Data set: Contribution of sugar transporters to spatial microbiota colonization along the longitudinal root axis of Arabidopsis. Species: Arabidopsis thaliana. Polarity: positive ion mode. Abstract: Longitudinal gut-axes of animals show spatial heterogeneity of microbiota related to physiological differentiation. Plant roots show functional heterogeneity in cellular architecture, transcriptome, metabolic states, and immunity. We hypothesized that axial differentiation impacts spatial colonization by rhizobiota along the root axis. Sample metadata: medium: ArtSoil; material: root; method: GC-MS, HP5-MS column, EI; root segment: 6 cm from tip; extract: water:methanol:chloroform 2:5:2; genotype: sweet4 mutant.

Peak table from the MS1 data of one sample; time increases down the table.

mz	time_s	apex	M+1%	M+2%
178.0	307	7.1e3	21	16
64.0	309	1.7e4	-	-
141.0	309	7.6e3	-	-
157.0	309	6.7e3	-	-
102.0	309	3.8e3	-	-
114.0	309	2.6e3	-	-
100.0	309	1.2e4	-	-
94.5	309	1.0e4	-	-
137.0	309	9.2e3	-	-
99.1	309	8.9e3	-	-
111.0	309	5.1e3	-	-
115.0	309	4.6e3	-	-
156.0	309	3.9e3	-	-
139.0	309	3.8e3	-	-
64.9	309	3.6e3	-	-
192.0	309	1.3e4	24	12
166.0	309	1.0e4	14	6
138.0	309	9.9e3	-	-
162.0	309	9.7e3	-	-
208.0	309	7.9e3	19	8
120.9	309	4.1e3	16	-
96.9	309	3.8e3	-	-
98.1	310	6.8e3	-	-
129.1	310	2.4e3	-	-
89.0	311	8.7e3	-	-
159.0	311	7.6e3	16	-
221.0	313	1.8e3	25	26
173.1	315	3.5e3	-	-
117.0	316	1.5e4	-	-
133.0	316	1.3e4	-	-
178.0	316	1.9e3	-	-
191.0	316	1.6e4	17	11
99.1	317	3.1e3	-	-
85.1	317	1.2e4	-	-
204.1	319	5.1e3	-	-
189.0	319	2.9e3	-	-
159.1	319	9.1e3	17	-
140.0	320	1.7e4	10	-
120.0	320	1.4e4	-	-
112.0	320	3.0e3	-	-
116.0	320	2.9e3	-	-
198.0	320	2.0e3	-	-
157.0	322	1.8e4	9	-
119.1	322	1.6e4	-	-
104.0	322	1.4e4	-	-
177.1	322	1.3e4	14	8
123.0	322	1.3e4	-	-
125.0	322	1.0e4	-	-
156.0	322	9.8e3	-	-
137.0	322	8.5e3	15	-
96.0	322	7.4e3	-	-
90.0	322	7.3e3	-	-
87.0	322	6.6e3	-	-
61.0	322	6.2e3	-	-
124.0	322	5.2e3	-	-
231.0	322	4.6e3	22	7
181.0	322	3.7e3	-	-
111.0	322	3.2e3	-	-
92.0	322	2.3e3	-	-
114.0	322	2.2e3	-	-
121.0	322	2.2e3	-	-
95.0	322	1.9e3	-	-
216.0	322	1.1e4	18	12
105.0	322	7.2e3	-	-
102.0	322	3.5e3	-	-
228.0	323	2.2e3	-	-
101.0	323	4.6e3	-	-
115.0	323	3.6e3	-	-
133.0	323	1.3e4	-	-
251.0	324	2.5e3	26	15
265.0	324	8.0e3	28	24
207.0	324	7.8e3	23	20
248.9	324	4.4e3	28	-
174.0	324	1.9e3	-	-
205.0	324	7.8e3	-	-
175.0	324	6.2e3	22	-
159.1	324	5.5e3	-	-
189.0	324	3.6e3	-	-
177.0	324	2.2e3	-	-
206.0	324	2.1e3	-	-
262.1	324	4.7e3	-	-
140.0	325	2.2e3	-	-
160.0	325	7.0e3	17	8
126.0	327	1.2e4	-	-
216.0	327	8.0e3	-	-
93.0	327	5.3e3	13	-
132.0	328	1.6e4	-	-
89.0	328	5.6e3	-	-
173.0	328	2.8e3	20	-
146.1	329	5.9e3	-	-
121.0	330	2.2e3	-	-
70.1	330	1.5e4	-	-
112.1	330	4.1e3	-	-
84.1	331	1.1e4	-	-
99.1	331	1.0e4	-	-
142.2	331	9.0e3	-	-
98.1	331	7.3e3	-	-
155.0	331	7.6e3	17	-
81.0	331	5.9e3	-	-
235.0	331	3.1e3	-	-
160.9	332	2.3e3	18	20
117.0	332	1.1e4	-	-
89.0	333	4.6e3	-	-
128.0	334	8.4e3	-	-
83.0	334	3.0e3	-	-
207.0	335	6.7e3	-	-
144.0	337	4.7e3	-	-
116.0	337	3.1e3	-	-
146.1	338	4.9e3	-	-
129.1	338	3.1e3	-	-
157.0	338	2.5e3	20	-
281.0	338	1.3e4	-	-
282.0	338	4.6e3	-	-
283.0	338	3.3e3	19	-
146.1	339	4.1e3	-	-
84.1	340	8.2e3	-	-
99.1	340	3.2e3	-	-
98.1	340	5.0e3	-	-
112.1	340	2.9e3	-	-
117.0	340	6.1e3	-	-
61.0	340	4.5e3	-	-
99.1	343	4.5e3	-	-
84.1	343	5.3e3	-	-
167.0	344	2.1e3	14	12
70.1	345	1.7e4	-	-
113.1	345	1.3e4	11	-
112.1	345	8.0e3	-	-
156.1	345	1.9e3	-	-
99.1	348	6.0e3	-	-
98.1	348	4.6e3	-	-
87.0	348	4.0e3	-	-
83.0	348	2.6e3	-	-
129.1	348	3.4e3	-	-
190.0	348	2.8e3	-	-
116.0	349	2.0e3	-	-
251.0	350	3.3e3	8	-
150.0	351	3.0e3	-	-
86.0	351	8.0e3	-	-
160.0	351	5.0e3	16	13
146.1	352	3.4e3	-	-
142.0	352	2.0e3	-	-
219.1	352	2.8e3	-	-
115.0	352	3.2e3	-	-
83.0	356	2.2e3	-	-
241.0	356	2.0e3	22	-
197.0	356	2.0e3	-	-
122.0	356	1.0e4	14	9
136.0	356	7.4e3	-	-
119.9	356	2.2e3	-	-
97.0	356	3.9e3	-	-
137.0	356	1.9e3	-	-
112.1	357	3.5e3	-	-
96.0	357	1.8e3	-	-
181.0	357	6.4e3	11	-
146.1	357	3.3e3	-	-
191.0	358	7.9e3	-	-
189.0	358	2.2e3	-	-
279.0	358	4.5e3	32	-
192.9	358	2.7e3	17	11
246.9	358	2.6e3	25	-
191.9	358	1.9e3	-	-
176.9	358	1.9e3	-	-
154.0	359	3.7e3	-	-
97.0	359	4.0e3	-	-
171.1	359	4.5e3	13	-
113.1	359	4.4e3	-	-
115.0	359	4.4e3	-	-
87.0	359	3.8e3	-	-
89.0	365	2.4e3	-	-
174.0	365	1.1e4	13	7
228.0	366	6.0e3	15	7
95.0	366	1.9e3	-	-
128.1	366	5.9e3	-	-
97.1	366	5.6e3	-	-
146.1	366	3.5e3	-	-
98.1	367	5.2e3	-	-
151.0	368	7.2e3	14	8
166.0	368	2.1e3	19	-
84.1	368	1.4e4	-	-
70.1	368	1.4e4	-	-
99.1	368	5.8e3	-	-
113.1	368	1.1e4	12	-
83.0	368	2.7e3	-	-
170.1	368	2.2e3	-	-
174.0	369	8.6e3	20	9
112.1	369	5.7e3	-	-
189.0	370	4.5e3	-	-
191.0	370	1.1e4	21	-
247.0	370	4.9e3	22	17
193.0	370	3.9e3	21	17
263.0	370	2.8e3	-	-
176.9	370	2.5e3	-	-
264.9	370	2.4e3	-	-
279.0	370	7.6e3	29	26
140.0	370	2.1e3	-	-
185.0	371	6.9e3	-	-
187.0	371	4.0e3	20	-
145.0	371	2.7e3	-	-
104.0	371	2.6e3	-	-
186.0	371	2.5e3	-	-
84.1	372	5.2e3	-	-
85.1	372	1.6e4	-	-
113.1	372	4.1e3	-	-
99.1	372	2.9e3	-	-
102.0	373	4.9e3	-	-
89.0	373	3.1e3	-	-
88.1	373	1.4e4	-	-
101.0	373	5.7e3	-	-
129.0	373	4.2e3	-	-
115.0	373	4.1e3	-	-
87.0	373	4.0e3	-	-
66.9	373	3.5e3	-	-
61.0	373	3.3e3	-	-
203.0	373	2.8e3	-	-
175.0	373	2.3e3	-	-
285.0	376	4.8e3	23	9
174.1	376	8.1e3	18	7
221.1	377	4.7e3	23	12
251.0	378	2.7e3	14	-
197.0	378	2.4e3	-	-
117.0	379	9.6e3	-	-
129.0	379	2.9e3	-	-
83.0	379	2.0e3	-	-
145.0	379	2.3e3	-	-
105.0	381	4.2e3	-	-
177.1	382	8.7e3	19	11
205.0	382	8.0e3	20	-
161.1	382	3.8e3	-	-
207.0	383	1.1e4	25	24
281.1	383	4.3e3	-	-
191.0	383	2.2e3	-	-
237.0	383	3.3e3	-	-
193.0	383	3.0e3	-	-
173.1	386	3.4e3	22	-
129.0	387	2.9e3	-	-
201.1	387	1.0e4	21	7
160.1	387	7.1e3	18	-
117.0	387	6.7e3	-	-
145.0	387	5.4e3	-	-
83.0	387	3.9e3	-	-
98.1	387	3.9e3	-	-
144.0	387	3.2e3	-	-
146.0	387	3.1e3	-	-
146.1	390	9.0e3	-	-
128.0	390	3.3e3	-	-
156.0	390	5.9e3	-	-
174.1	390	5.6e3	18	8
154.0	390	3.1e3	-	-
170.0	391	5.7e3	10	5
120.0	391	2.0e3	-	-
217.0	391	5.5e3	25	12
154.0	394	9.2e3	20	-
83.1	397	1.6e4	-	-
117.0	397	1.1e4	-	-
145.0	397	1.1e4	-	-
159.1	397	1.0e4	-	-
115.1	397	6.7e3	-	-
187.1	397	4.7e3	-	-
160.1	397	4.6e3	-	-
111.1	397	4.2e3	-	-
109.1	397	4.1e3	-	-
146.1	397	4.0e3	-	-
173.0	397	3.0e3	-	-
144.0	397	1.9e3	-	-
129.0	397	8.2e3	-	-
143.0	397	5.9e3	-	-
113.1	398	1.1e4	13	-
70.1	398	1.1e4	-	-
99.1	398	3.4e3	-	-
98.0	398	2.5e3	-	-
84.1	398	8.8e3	-	-
112.1	398	2.6e3	-	-
81.0	398	2.0e3	-	-
136.0	399	1.7e4	11	-
244.0	400	8.2e3	18	8
151.0	400	4.4e3	-	-
83.0	400	2.3e3	-	-
89.0	401	3.1e3	-	-
111.1	401	2.1e3	-	-
61.0	401	2.5e3	-	-
112.1	401	2.4e3	-	-
101.9	401	1.9e3	-	-
100.1	401	6.8e3	-	-
218.1	401	5.5e3	24	10
94.0	401	3.0e3	-	-
128.0	401	2.9e3	-	-
190.1	402	9.6e3	-	-
191.1	402	3.3e3	-	-
101.1	402	2.6e3	-	-
114.0	402	1.9e3	-	-
71.1	402	1.1e4	-	-
85.1	402	7.2e3	-	-
84.1	402	4.0e3	-	-
113.1	402	2.6e3	-	-
204.0	402	3.6e3	-	-
160.0	408	2.7e3	20	-
117.0	409	5.3e3	-	-
143.0	409	5.1e3	-	-
142.0	409	5.1e3	-	-
225.0	412	5.5e3	25	18
221.0	412	3.5e3	24	18
278.1	412	2.8e3	-	-
240.0	412	6.4e3	16	9
332.0	412	3.7e3	24	18
88.0	412	3.5e3	-	-
204.0	412	8.5e3	-	-
155.0	412	6.0e3	20	-
176.0	412	5.2e3	-	-
205.0	412	3.5e3	-	-
105.0	412	4.9e3	-	-
101.1	412	3.7e3	-	-
114.1	412	3.0e3	-	-
113.0	412	2.7e3	-	-
82.1	413	1.6e4	-	-
139.1	413	1.6e4	-	-
126.1	413	1.5e4	-	-
96.1	413	1.2e4	-	-
124.1	413	1.1e4	-	-
122.1	413	9.6e3	-	-
81.1	413	9.3e3	-	-
67.1	413	8.9e3	-	-
95.1	413	8.9e3	-	-
138.1	413	8.2e3	-	-
141.1	413	7.3e3	-	-
123.1	413	7.2e3	-	-
94.1	413	6.7e3	-	-
80.1	413	6.2e3	-	-
68.1	413	5.2e3	-	-
111.1	413	5.1e3	-	-
112.1	413	4.7e3	-	-
108.0	413	4.4e3	-	-
93.0	413	4.1e3	-	-
140.1	413	3.2e3	-	-
121.1	413	3.2e3	-	-
65.1	413	2.8e3	-	-
109.0	413	2.6e3	-	-
125.1	413	2.0e3	-	-
265.0	415	5.6e3	25	-
192.9	415	3.2e3	21	-
325.1	415	1.3e4	35	23
207.0	415	7.0e3	24	19
249.0	415	3.7e3	28	-
191.0	415	3.6e3	14	-
266.9	415	1.8e3	29	-
228.0	416	4.0e3	-	-
81.1	416	9.9e3	-	-
111.1	416	4.9e3	-	-
93.0	416	4.9e3	-	-
108.1	416	4.4e3	-	-
139.1	417	1.5e4	-	-
126.0	417	1.4e4	-	-
82.0	417	1.3e4	-	-
96.1	417	1.1e4	-	-
124.1	417	1.1e4	16	-
67.0	417	8.9e3	-	-
122.1	417	8.0e3	-	-
138.1	417	7.9e3	-	-
95.0	417	7.4e3	-	-
123.1	417	6.7e3	-	-
94.1	417	6.6e3	-	-
80.1	417	6.5e3	-	-
112.0	417	4.7e3	-	-
105.0	417	3.3e3	-	-
101.0	417	3.1e3	-	-
121.0	417	3.0e3	-	-
140.1	417	3.0e3	-	-
65.0	417	2.0e3	-	-
141.1	417	7.1e3	-	-
251.1	419	1.2e4	-	-
113.1	419	7.4e3	-	-
182.0	419	2.4e3	-	-
171.0	419	8.5e3	15	-
161.0	419	2.3e3	-	-
119.9	419	2.2e3	-	-
68.1	419	7.7e3	-	-
143.0	419	5.4e3	-	-
109.0	419	5.1e3	-	-
114.0	419	4.0e3	-	-
252.0	419	2.8e3	-	-
112.0	419	2.8e3	-	-
195.0	419	2.6e3	-	-
210.0	420	8.8e3	-	-
212.1	420	5.8e3	23	-
220.0	420	4.5e3	-	-
156.0	420	4.1e3	-	-
99.1	420	2.9e3	-	-
102.0	420	2.6e3	-	-
219.0	420	4.0e3	-	-
190.0	420	5.9e3	-	-
175.0	420	2.6e3	-	-
145.0	421	2.5e3	-	-
173.0	421	2.7e3	18	-
169.0	422	4.7e3	-	-
125.0	422	6.9e3	-	-
95.0	422	2.1e3	-	-
221.0	422	2.1e3	-	-
205.0	422	1.8e3	-	-
225.0	423	2.7e3	-	-
150.0	424	6.8e3	-	-
151.0	424	2.4e3	-	-
